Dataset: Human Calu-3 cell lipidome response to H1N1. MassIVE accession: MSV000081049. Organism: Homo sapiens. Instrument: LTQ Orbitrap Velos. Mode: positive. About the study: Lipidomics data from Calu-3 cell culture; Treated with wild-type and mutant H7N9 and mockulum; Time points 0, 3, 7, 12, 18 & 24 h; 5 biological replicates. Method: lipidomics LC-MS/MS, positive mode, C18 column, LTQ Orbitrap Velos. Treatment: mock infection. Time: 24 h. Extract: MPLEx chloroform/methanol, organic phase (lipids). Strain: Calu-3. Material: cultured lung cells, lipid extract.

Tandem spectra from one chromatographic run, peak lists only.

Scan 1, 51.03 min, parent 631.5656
mz = [631.5570, 575.7435, 557.5668, 347.3105, 341.2689, 329.2491, 293.3132, 291.2768, 273.2614, 267.3268, 265.2026, 263.2371, 249.2068, 177.1431]
y = [999, 20, 47, 321, 39, 28, 25, 156, 40, 75, 24, 42, 28, 19]

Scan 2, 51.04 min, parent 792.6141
mz = [781.6178, 749.7169, 733.4738, 694.5845, 691.7581, 610.3141, 607.5695, 490.4715, 184.0120]
y = [96, 57, 58, 423, 75, 28, 99, 95, 999]

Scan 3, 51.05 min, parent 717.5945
mz = [700.4188, 628.0657, 610.9644, 580.7042, 483.2773, 379.1787, 377.3474, 372.7400, 185.0641, 184.0262, 173.1212]
y = [21, 41, 107, 26, 69, 83, 26, 30, 260, 999, 70]

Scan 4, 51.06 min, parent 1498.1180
mz = [1439.1548, 949.6587, 915.5787, 782.6569, 780.5549, 772.6399, 766.6064, 758.6058, 754.6228, 746.5883, 740.5419, 738.6517, 732.5811, 716.5844]
y = [52, 32, 65, 40, 94, 49, 999, 197, 36, 114, 272, 24, 517, 55]

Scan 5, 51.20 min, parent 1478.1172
mz = [943.6984, 942.7089, 941.6281, 903.6958, 772.6746, 760.6841, 759.5470, 758.6022, 734.6940, 732.6626, 720.6198, 719.9689, 718.5953, 717.6530]
y = [69, 67, 79, 66, 150, 82, 130, 999, 123, 80, 676, 165, 158, 84]

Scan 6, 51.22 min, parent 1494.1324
mz = [1434.2292, 774.7144, 773.6903, 761.6219, 760.6893, 759.6083, 758.6963, 748.7742, 747.7546, 736.6763, 735.6931, 734.5820, 733.6221, 732.5860]
y = [123, 188, 139, 387, 900, 999, 409, 128, 105, 99, 371, 855, 856, 347]

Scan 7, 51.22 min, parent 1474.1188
mz = [1415.1863, 942.5896, 941.6511, 773.5859, 772.5970, 759.5995, 758.5973, 743.6770, 742.5789, 732.5512, 730.6752, 717.6088, 716.5970, 715.6470]
y = [86, 55, 382, 45, 171, 297, 891, 45, 130, 99, 92, 500, 999, 65]

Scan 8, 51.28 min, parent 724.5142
mz = [720.6725, 696.2180, 679.6737, 610.5146, 601.4858, 600.6713, 600.0210, 598.5975, 540.1748, 415.2512, 366.3247, 361.4152, 360.3079, 184.0742]
y = [78, 115, 69, 106, 180, 999, 766, 462, 68, 111, 53, 75, 130, 96]

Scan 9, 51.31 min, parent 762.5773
mz = [744.6586, 703.6173, 664.5421, 577.7469, 483.5675, 187.0406, 186.0272, 185.0132, 184.0305]
y = [67, 68, 49, 79, 24, 60, 214, 331, 999]

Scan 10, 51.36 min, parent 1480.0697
mz = [1421.1960, 1420.1456, 941.7183, 773.7228, 772.7178, 760.6219, 759.6511, 758.5957, 747.7034, 735.6196, 734.7668, 722.6925, 721.5818, 720.5933]
y = [125, 81, 101, 137, 118, 273, 999, 845, 194, 116, 106, 216, 766, 625]

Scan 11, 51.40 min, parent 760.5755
mz = [186.0327, 185.0321, 184.0213]
y = [107, 274, 999]

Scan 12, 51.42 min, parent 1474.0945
mz = [1415.1437, 941.9777, 899.7363, 772.7061, 767.5787, 759.6132, 758.6539, 742.6382, 741.6989, 732.5864, 730.7708, 716.6390, 715.6052, 714.6165]
y = [53, 80, 42, 208, 44, 190, 924, 226, 48, 148, 104, 999, 166, 170]

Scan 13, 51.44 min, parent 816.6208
mz = [760.5161, 758.6991, 757.7026, 756.6521, 718.6370, 675.6368, 632.2188, 631.5901, 630.7913, 629.6625, 531.3989, 465.2958, 462.3890, 183.9821]
y = [79, 404, 72, 72, 999, 118, 102, 992, 259, 231, 78, 97, 82, 358]

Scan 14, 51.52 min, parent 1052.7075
mz = [1034.8613, 1004.7635, 966.4164, 898.5435, 838.6564, 824.5520, 796.9183, 795.5374, 639.5045, 575.5130, 561.5997, 502.5641, 440.7329, 390.0658]
y = [999, 327, 321, 235, 185, 986, 790, 613, 315, 656, 292, 439, 455, 220]

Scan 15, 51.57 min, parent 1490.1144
mz = [1431.1499, 1273.7709, 915.7410, 882.5717, 784.5955, 758.5967, 746.6217, 732.6331, 615.9254]
y = [141, 26, 144, 48, 123, 622, 271, 999, 26]

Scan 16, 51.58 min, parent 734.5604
mz = [186.0318, 185.0703, 183.9995]
y = [116, 240, 999]

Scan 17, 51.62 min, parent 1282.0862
mz = [1265.0751, 1264.3488, 1263.3939, 820.6578, 719.3828, 701.7577, 701.0693, 673.1223]
y = [458, 100, 56, 23, 22, 36, 999, 297]

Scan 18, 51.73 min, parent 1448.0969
mz = [1389.1605, 941.7203, 772.6516, 759.7828, 758.6211, 716.6621, 704.5829, 691.7306, 690.5828]
y = [60, 110, 125, 25, 999, 27, 114, 28, 821]

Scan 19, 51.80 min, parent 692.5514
mz = [675.6260, 674.7308, 649.3880, 452.2696, 450.5031, 351.2508, 309.3156, 186.0376, 185.1298, 184.0186]
y = [21, 20, 29, 49, 38, 30, 23, 47, 263, 999]

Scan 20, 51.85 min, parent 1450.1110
mz = [1391.2415, 1390.1298, 942.6909, 774.7087, 773.6146, 772.6144, 760.6132, 759.6136, 758.6155, 705.6060, 704.6285, 692.5992, 691.5974, 690.5688]
y = [52, 72, 81, 53, 165, 107, 225, 999, 846, 106, 99, 206, 741, 711]

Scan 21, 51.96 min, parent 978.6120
mz = [960.4390, 904.7167, 806.6143, 760.1079, 721.3413, 713.6277, 706.5305, 704.5646, 632.1332, 575.6407, 548.8610, 496.0437, 461.9771, 442.9767]
y = [298, 246, 238, 999, 543, 383, 912, 642, 392, 567, 206, 357, 159, 255]

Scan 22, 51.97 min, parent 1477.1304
mz = [1417.1233, 969.7267, 968.8474, 800.6881, 799.6912, 787.6625, 786.6591, 785.6689, 784.6838, 705.6736, 693.6146, 692.6429, 691.6426, 690.6274]
y = [118, 95, 75, 141, 142, 182, 795, 999, 534, 111, 135, 608, 826, 436]

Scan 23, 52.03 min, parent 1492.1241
mz = [1432.1915, 786.6893, 785.7074, 784.6515, 760.5840, 759.6187, 758.5928, 747.7216, 746.6997, 734.5679, 733.5631, 732.6021, 707.7136, 706.5240]
y = [139, 138, 496, 438, 339, 973, 920, 173, 225, 230, 999, 843, 318, 418]

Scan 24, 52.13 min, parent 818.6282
mz = [794.3256, 759.6019, 734.0370, 720.5166, 678.1141, 654.3445, 632.7687, 506.4457, 469.3566, 322.0165, 183.9911]
y = [233, 122, 26, 444, 174, 42, 175, 113, 56, 60, 999]

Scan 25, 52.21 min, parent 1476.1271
mz = [968.7700, 799.6466, 798.6702, 786.6544, 785.6223, 784.6235, 759.6599, 717.6138, 716.6121, 705.6244, 704.6089, 692.5946, 691.6294, 690.6334]
y = [95, 167, 149, 203, 999, 962, 101, 104, 99, 101, 101, 356, 671, 700]

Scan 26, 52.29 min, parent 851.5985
mz = [833.6606, 805.0304, 793.6652, 769.4631, 767.7131, 765.5262, 754.7753, 753.7156, 712.3621, 667.5618, 666.5378, 401.2972, 383.2537, 346.3812]
y = [556, 493, 633, 304, 501, 333, 365, 999, 328, 851, 933, 310, 317, 403]

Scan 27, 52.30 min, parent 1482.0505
mz = [792.6405, 791.6124, 790.6253, 766.5909, 748.6187, 747.5920, 735.7745, 733.6858, 716.5677, 692.6210, 691.5858, 690.6386, 625.5715, 575.6210]
y = [318, 465, 999, 272, 256, 205, 143, 164, 152, 842, 261, 457, 211, 159]

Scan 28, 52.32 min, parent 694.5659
mz = [186.0776, 185.0768, 184.0732]
y = [116, 260, 999]

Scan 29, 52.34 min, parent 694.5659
mz = [651.5328, 650.7599, 613.5656, 594.5605, 555.5381, 506.3698, 374.2976, 347.3508, 186.0485, 185.0410, 183.9965]
y = [27, 70, 67, 27, 20, 23, 87, 34, 160, 318, 999]

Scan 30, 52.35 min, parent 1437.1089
mz = [1379.1647, 1378.1819, 929.7317, 761.6399, 760.6106, 748.6154, 747.6301, 746.6182, 706.6937, 705.6050, 704.5793, 692.6195, 691.6073, 690.6011]
y = [59, 45, 124, 68, 138, 72, 376, 960, 122, 54, 46, 999, 285, 296]

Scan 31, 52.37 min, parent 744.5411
mz = [603.5282, 602.5742, 601.6084, 184.9793, 184.0043]
y = [999, 176, 83, 72, 360]

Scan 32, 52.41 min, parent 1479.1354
mz = [969.7948, 800.6793, 799.6204, 787.7211, 786.7221, 785.6382, 784.6395, 747.6786, 746.6504, 733.6793, 732.5344, 694.6006, 693.6127, 692.6345]
y = [188, 181, 175, 172, 760, 830, 465, 406, 573, 305, 554, 642, 999, 645]

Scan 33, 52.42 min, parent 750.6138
mz = [652.4782, 495.2916, 187.0809, 186.0775, 185.0766, 184.0730, 124.9996, 93.0701]
y = [33, 34, 67, 326, 334, 999, 31, 20]

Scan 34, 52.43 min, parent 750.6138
mz = [736.3615, 732.6084, 731.6143, 718.7773, 714.3729, 626.9803, 624.8086, 609.6487, 495.4715, 467.1981, 389.0611, 186.0871, 185.0964, 184.0882]
y = [145, 191, 229, 86, 95, 60, 82, 113, 44, 184, 57, 318, 261, 999]

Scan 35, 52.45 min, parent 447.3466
mz = [444.6776, 431.3250, 391.3360, 359.2830, 307.1044, 289.1290, 275.2257, 149.0780, 141.0684, 99.1138]
y = [23, 59, 25, 27, 416, 999, 40, 90, 803, 55]

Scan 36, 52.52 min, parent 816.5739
mz = [757.4819, 718.8146, 552.4140, 550.4474, 531.3087, 464.5172, 184.0479]
y = [81, 61, 31, 279, 36, 67, 999]

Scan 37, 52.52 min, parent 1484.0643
mz = [792.6621, 791.6464, 790.6183, 768.6841, 742.5644, 716.6238, 693.6096, 692.5968, 601.5746]
y = [89, 72, 62, 34, 785, 22, 70, 116, 999]

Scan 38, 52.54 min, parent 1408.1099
mz = [1349.1865, 899.7089, 875.7283, 730.6254, 718.6150, 717.6144, 716.5939, 706.6216, 692.6068, 691.6260, 690.6459]
y = [39, 103, 48, 136, 22, 54, 697, 109, 999, 37, 36]

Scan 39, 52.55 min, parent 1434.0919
mz = [1375.1650, 925.6476, 875.6283, 756.7054, 743.7375, 742.5876, 731.6188, 730.7421, 718.5592, 717.5824, 716.5774, 706.6368, 692.5966, 691.6155]
y = [133, 88, 54, 126, 55, 999, 108, 90, 353, 700, 539, 65, 967, 55]

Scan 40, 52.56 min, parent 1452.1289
mz = [1392.0900, 942.6960, 941.6593, 773.6180, 772.6229, 760.6399, 759.6154, 758.5824, 746.6065, 707.6266, 706.6420, 694.6167, 693.6005, 692.6432]
y = [81, 118, 81, 178, 135, 218, 803, 616, 59, 129, 139, 207, 999, 972]

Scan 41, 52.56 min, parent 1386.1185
mz = [1327.0560, 1326.0898, 877.6193, 876.6674, 875.6692, 708.5977, 707.6008, 706.6238, 694.6085, 693.6031, 692.5886]
y = [20, 52, 30, 87, 65, 58, 157, 133, 277, 999, 789]

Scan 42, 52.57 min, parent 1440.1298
mz = [1380.1244, 931.7546, 930.6962, 929.6824, 761.6584, 760.6479, 748.6191, 747.6312, 746.6362, 707.6382, 706.5999, 694.6559, 693.6334, 692.6399]
y = [73, 48, 118, 80, 154, 120, 194, 793, 624, 119, 81, 214, 981, 999]

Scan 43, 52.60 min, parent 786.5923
mz = [186.0153, 185.0164, 184.0030]
y = [102, 287, 999]

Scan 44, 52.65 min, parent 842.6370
mz = [842.6333, 824.9094, 799.5778, 783.5863, 782.9014, 744.7302, 741.6989, 726.2083, 715.5101, 701.7820, 659.4310, 657.5721, 655.7071, 184.1373]
y = [190, 276, 89, 127, 76, 270, 65, 91, 58, 152, 172, 999, 156, 920]

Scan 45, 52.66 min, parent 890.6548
mz = [873.6487, 872.7018, 835.6820, 831.6324, 746.8534, 724.5481, 710.7115, 707.5627, 705.7046, 630.7457, 566.5964, 549.6564, 548.6277, 367.2363]
y = [55, 999, 189, 230, 68, 38, 59, 66, 179, 31, 119, 37, 417, 35]

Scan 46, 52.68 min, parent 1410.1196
mz = [1351.0894, 1350.1052, 900.7571, 732.6470, 731.6431, 730.6031, 718.6187, 717.6149, 716.6323, 707.6400, 706.6691, 694.6012, 693.6242, 692.6453]
y = [74, 53, 91, 62, 130, 78, 298, 658, 501, 93, 111, 193, 897, 999]

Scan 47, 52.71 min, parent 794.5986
mz = [735.5448, 696.6597, 653.5834, 652.6399, 611.6592, 186.0551, 185.0051, 184.0066]
y = [550, 27, 174, 20, 90, 102, 297, 999]

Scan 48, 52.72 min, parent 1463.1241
mz = [1405.2539, 955.7965, 786.7201, 772.6449, 761.6312, 760.6488, 748.6897, 747.6292, 746.6371, 718.6181, 717.6202, 716.6150, 706.6628, 692.5852]
y = [80, 111, 169, 755, 80, 76, 104, 430, 503, 222, 422, 394, 142, 999]

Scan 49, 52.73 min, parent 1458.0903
mz = [1399.1444, 949.8397, 875.7506, 780.5663, 768.6996, 766.6331, 764.8300, 756.7888, 742.6279, 730.7975, 716.7265, 706.6262, 692.6951, 690.6216]
y = [75, 93, 44, 116, 81, 817, 38, 35, 415, 48, 245, 128, 999, 50]

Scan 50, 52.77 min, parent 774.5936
mz = [650.6503, 589.7571, 414.3983, 186.0266, 185.0142, 184.0257]
y = [24, 56, 23, 108, 181, 999]

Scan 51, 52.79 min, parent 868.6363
mz = [859.0189, 841.6371, 812.4926, 766.9153, 685.6819, 613.4432, 612.3848, 600.3004, 564.4896, 506.5628, 505.3937, 465.0959, 464.3542, 184.1373]
y = [210, 265, 353, 147, 388, 234, 239, 480, 442, 284, 345, 298, 409, 999]

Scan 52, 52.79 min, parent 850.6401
mz = [838.0363, 832.9130, 813.5636, 791.5763, 790.8311, 709.5997, 683.1951, 668.2933, 667.6179, 666.7474, 665.4366, 651.6278, 642.7544, 283.2635]
y = [272, 999, 364, 910, 290, 850, 242, 165, 668, 532, 451, 353, 270, 747]

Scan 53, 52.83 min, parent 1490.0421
mz = [787.6913, 786.6523, 774.7017, 773.6406, 772.6575, 758.7100, 748.6371, 742.5675, 732.6177, 731.6993, 718.5847, 717.6283, 716.5840, 601.5692]
y = [142, 170, 176, 808, 999, 206, 665, 637, 277, 169, 799, 601, 580, 838]

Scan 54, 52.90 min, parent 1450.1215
mz = [1391.0935, 941.7179, 875.6733, 772.5923, 759.5428, 758.5443, 732.6376, 718.6747, 717.6082, 716.6321, 706.5718, 693.6390, 692.6003, 691.9574]
y = [59, 134, 42, 196, 45, 748, 120, 97, 50, 76, 133, 50, 999, 74]

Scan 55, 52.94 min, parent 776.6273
mz = [187.0804, 186.0773, 185.0765, 184.0729, 124.9997]
y = [46, 222, 219, 999, 28]

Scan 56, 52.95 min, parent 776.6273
mz = [733.8098, 639.6429, 635.4879, 429.1237, 186.9484, 186.0544, 185.0846, 184.0639, 157.9184]
y = [129, 241, 225, 88, 108, 405, 206, 999, 40]

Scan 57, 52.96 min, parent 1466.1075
mz = [956.7343, 787.6304, 786.6594, 774.7149, 773.6394, 772.6304, 747.6700, 746.6112, 719.6157, 718.6210, 707.5864, 694.6666, 693.5893, 692.5605]
y = [115, 137, 118, 219, 702, 612, 199, 178, 274, 226, 117, 217, 999, 783]

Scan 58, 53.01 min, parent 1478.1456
mz = [799.6748, 798.6443, 786.6851, 785.6202, 784.5991, 760.6318, 759.6352, 758.6626, 719.6038, 718.6427, 706.6641, 694.6088, 693.6130, 692.6346]
y = [191, 148, 197, 871, 625, 135, 361, 329, 460, 388, 138, 167, 999, 977]

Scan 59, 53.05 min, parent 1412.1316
mz = [1352.1971, 902.7914, 901.7239, 876.6688, 733.6543, 732.7352, 720.6111, 719.6311, 718.6476, 707.6545, 706.6598, 694.6334, 693.6178, 692.6227]
y = [53, 91, 68, 88, 170, 142, 295, 999, 877, 169, 106, 279, 928, 839]

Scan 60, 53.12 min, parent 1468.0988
mz = [1109.1748, 775.6936, 774.6857, 773.6758, 749.7042, 748.6996, 747.7631, 721.6797, 720.6345, 719.6767, 718.6181, 694.6088, 693.6861, 692.6465]
y = [351, 386, 854, 522, 467, 863, 477, 387, 782, 896, 518, 600, 999, 494]

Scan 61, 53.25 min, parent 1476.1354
mz = [1417.1672, 941.6459, 784.6495, 772.7083, 759.6338, 758.6246, 744.7203, 742.5905, 732.6495, 719.6577, 718.6420, 717.8896, 716.6776, 692.6531]
y = [66, 85, 275, 165, 58, 657, 52, 64, 134, 58, 999, 79, 58, 313]

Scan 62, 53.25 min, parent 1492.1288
mz = [1433.0929, 1432.0905, 956.7909, 955.7374, 787.5952, 786.6578, 774.6906, 773.6282, 772.6163, 733.6943, 732.7396, 720.6519, 719.6251, 718.6041]
y = [54, 54, 96, 65, 103, 104, 215, 780, 574, 134, 79, 214, 999, 840]

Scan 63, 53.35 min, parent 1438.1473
mz = [1379.4011, 1378.1271, 903.6837, 902.7249, 901.7622, 842.7454, 757.6612, 733.7363, 732.5840, 720.6415, 719.6051, 718.6727, 693.8728]
y = [30, 29, 47, 126, 55, 32, 25, 142, 78, 392, 999, 572, 24]

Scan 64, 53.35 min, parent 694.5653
mz = [186.0774, 185.0766, 184.0730, 124.9998]
y = [119, 273, 999, 27]

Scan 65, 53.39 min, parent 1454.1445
mz = [1395.1437, 1394.0996, 918.7058, 917.6549, 749.6476, 748.6562, 736.6091, 735.6320, 734.6554, 733.7097, 732.6416, 720.6362, 719.6329, 718.6456]
y = [44, 62, 102, 60, 130, 102, 143, 615, 473, 122, 97, 261, 999, 792]

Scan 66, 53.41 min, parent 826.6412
mz = [795.5598, 794.6617, 767.7218, 719.4365, 602.2358, 546.3243, 491.9292, 483.7863, 411.2655, 184.1741]
y = [710, 357, 190, 108, 315, 67, 95, 102, 163, 999]

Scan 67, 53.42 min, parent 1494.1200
mz = [1134.4515, 917.6584, 774.6333, 773.7029, 772.6995, 760.6763, 759.6372, 758.6650, 748.6737, 735.6339, 734.6161, 720.6618, 719.6495, 718.7101]
y = [102, 83, 247, 220, 122, 714, 569, 537, 162, 629, 999, 312, 261, 149]

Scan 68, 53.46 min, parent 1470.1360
mz = [1411.2439, 1410.1904, 919.7358, 918.7250, 917.6974, 750.5973, 749.6643, 748.6686, 736.6288, 735.6332, 734.6429]
y = [27, 35, 20, 71, 37, 33, 165, 117, 230, 999, 816]

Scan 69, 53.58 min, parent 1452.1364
mz = [1393.1162, 917.7736, 901.6438, 760.6428, 748.6553, 734.6272, 732.6545, 718.6381, 692.6188]
y = [43, 81, 23, 46, 128, 611, 107, 999, 69]

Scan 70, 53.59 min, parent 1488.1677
mz = [927.7365, 783.6605, 770.6176, 769.6473, 768.6592, 758.6643, 745.6396, 744.6402, 743.6840, 733.7186, 732.7292, 720.6397, 719.6077, 718.6124]
y = [81, 83, 127, 481, 352, 154, 175, 999, 91, 68, 74, 82, 369, 382]

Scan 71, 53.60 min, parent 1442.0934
mz = [1297.5356, 1268.8434, 1262.3171, 553.2657, 521.9456, 480.2655, 223.0540, 185.0761, 184.0728, 105.9757]
y = [144, 51, 37, 34, 43, 42, 38, 103, 999, 35]

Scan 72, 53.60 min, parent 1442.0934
mz = [1382.2987, 919.5516, 918.8501, 890.9763, 750.7528, 749.5942, 736.6288, 735.7494, 734.6796, 721.9176, 720.7123, 708.5333, 707.6970, 706.6013]
y = [128, 82, 79, 57, 101, 58, 82, 411, 588, 123, 290, 105, 273, 999]

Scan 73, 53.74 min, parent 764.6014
mz = [764.5986, 705.4817, 187.0809, 186.0774, 185.0767, 184.0730]
y = [53, 31, 105, 451, 437, 999]

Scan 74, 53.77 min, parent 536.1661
mz = [415.0365, 359.0281, 344.9763, 341.0175, 326.9655, 299.0613, 281.0508, 239.0946, 225.0426, 223.0634, 221.0842, 167.0552, 149.0447, 147.0655]
y = [540, 160, 247, 134, 78, 999, 884, 58, 40, 116, 139, 121, 619, 57]

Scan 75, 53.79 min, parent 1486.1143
mz = [1446.4448, 1427.2128, 770.5068, 768.6636, 762.6559, 761.7256, 760.6716, 758.7582, 744.6177, 742.6447, 732.7246, 719.5709, 718.6494, 692.7827]
y = [37, 32, 32, 166, 921, 999, 754, 57, 368, 269, 25, 27, 225, 34]

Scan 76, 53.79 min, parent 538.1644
mz = [417.0342, 361.0255, 346.9735, 301.0587, 300.0620, 299.0612, 283.0478, 282.0511, 281.0507, 223.0656, 221.0840, 167.0551, 151.0414, 149.0447]
y = [575, 199, 343, 864, 375, 750, 840, 306, 713, 136, 170, 180, 280, 999]

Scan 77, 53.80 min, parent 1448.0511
mz = [1372.4695, 1296.4307, 1258.7949, 979.5254, 946.4990, 915.6171, 730.8115, 724.6682, 723.2918, 583.6398, 364.3581]
y = [92, 59, 91, 42, 112, 80, 216, 999, 251, 322, 47]

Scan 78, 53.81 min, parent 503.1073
mz = [415.0360, 359.0278, 344.9763, 341.0178, 326.9659, 299.0614, 281.0509, 239.0949, 221.0842, 167.0551, 149.0448, 147.0655]
y = [395, 202, 393, 130, 130, 680, 580, 91, 189, 172, 999, 92]

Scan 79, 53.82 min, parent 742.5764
mz = [618.8640, 601.8326, 184.1447]
y = [328, 317, 999]

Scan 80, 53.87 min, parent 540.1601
mz = [419.0324, 417.0334, 303.0559, 302.0585, 301.0585, 300.0620, 299.0613, 285.0446, 284.0487, 283.0479, 282.0512, 281.0508, 151.0413, 149.0447]
y = [636, 264, 386, 342, 999, 260, 240, 288, 262, 804, 230, 278, 550, 647]

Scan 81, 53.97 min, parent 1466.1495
mz = [943.8998, 775.9184, 774.7444, 761.7108, 760.6863, 721.8055, 720.9249, 719.5952, 706.6555, 705.5118, 382.1246]
y = [49, 24, 142, 46, 999, 74, 39, 32, 507, 70, 32]

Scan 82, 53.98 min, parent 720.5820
mz = [186.0464, 185.0456, 184.0541]
y = [122, 228, 999]

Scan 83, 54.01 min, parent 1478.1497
mz = [1419.2583, 943.7120, 901.6906, 774.6304, 761.5475, 760.6407, 744.6995, 734.6029, 732.6198, 719.6295, 718.5922]
y = [48, 104, 43, 147, 45, 653, 86, 45, 98, 21, 999]

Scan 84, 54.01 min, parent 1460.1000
mz = [1400.3339, 914.7498, 914.0525, 899.9570, 884.6879, 782.7166, 756.5024, 745.6207, 744.6735, 743.8199, 742.6897, 718.7361, 716.6583, 690.8746]
y = [213, 141, 137, 257, 232, 171, 272, 381, 390, 165, 565, 999, 152, 150]

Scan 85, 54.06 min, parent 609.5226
mz = [591.7786, 573.7328, 505.3159, 435.3645, 327.3351, 323.2293, 305.3181, 297.3184, 285.2241, 279.2765, 271.2223, 221.1670, 204.0213, 161.1536]
y = [352, 299, 367, 191, 137, 142, 440, 141, 218, 999, 154, 149, 165, 250]

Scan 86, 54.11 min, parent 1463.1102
mz = [1404.2161, 943.6763, 901.8759, 771.7113, 770.8032, 760.7644, 745.6766, 744.6907, 732.6168, 719.6751, 718.7808, 718.0228, 703.5829, 692.4860]
y = [111, 209, 97, 154, 161, 125, 690, 870, 107, 540, 999, 111, 107, 117]

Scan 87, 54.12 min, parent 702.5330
mz = [684.6257, 561.5760, 392.3261, 391.4706, 390.3027, 366.2920, 365.2397, 364.1973, 339.3103, 338.3625, 337.3257]
y = [264, 42, 46, 34, 47, 527, 999, 494, 145, 377, 112]

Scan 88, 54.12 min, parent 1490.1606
mz = [784.9219, 774.7888, 771.7731, 770.6593, 760.7078, 759.7640, 746.6878, 745.7002, 744.6943, 734.2180, 730.7100, 719.6965, 718.5861, 468.5156]
y = [80, 221, 456, 264, 836, 101, 137, 844, 996, 85, 999, 156, 358, 89]

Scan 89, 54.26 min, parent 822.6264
mz = [764.6802, 763.4696, 725.5247, 640.4808, 639.4761, 566.3583, 554.6512, 259.0087, 185.0283, 184.0588]
y = [58, 360, 28, 51, 999, 54, 28, 30, 58, 361]

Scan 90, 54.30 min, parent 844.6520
mz = [785.5171, 784.6323, 659.6559, 588.3765, 563.5656, 502.3163, 490.7227, 377.4053, 345.2820, 342.9296, 184.0822]
y = [999, 153, 133, 129, 29, 91, 103, 49, 217, 29, 74]

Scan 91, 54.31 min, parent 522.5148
mz = [284.2856, 283.2823, 282.2787, 266.2751, 265.2716, 264.2682, 257.2670, 254.2746, 253.2718, 252.2683, 184.0729, 121.1010, 104.1070, 95.0857]
y = [95, 184, 83, 512, 999, 507, 23, 60, 126, 73, 118, 22, 36, 28]
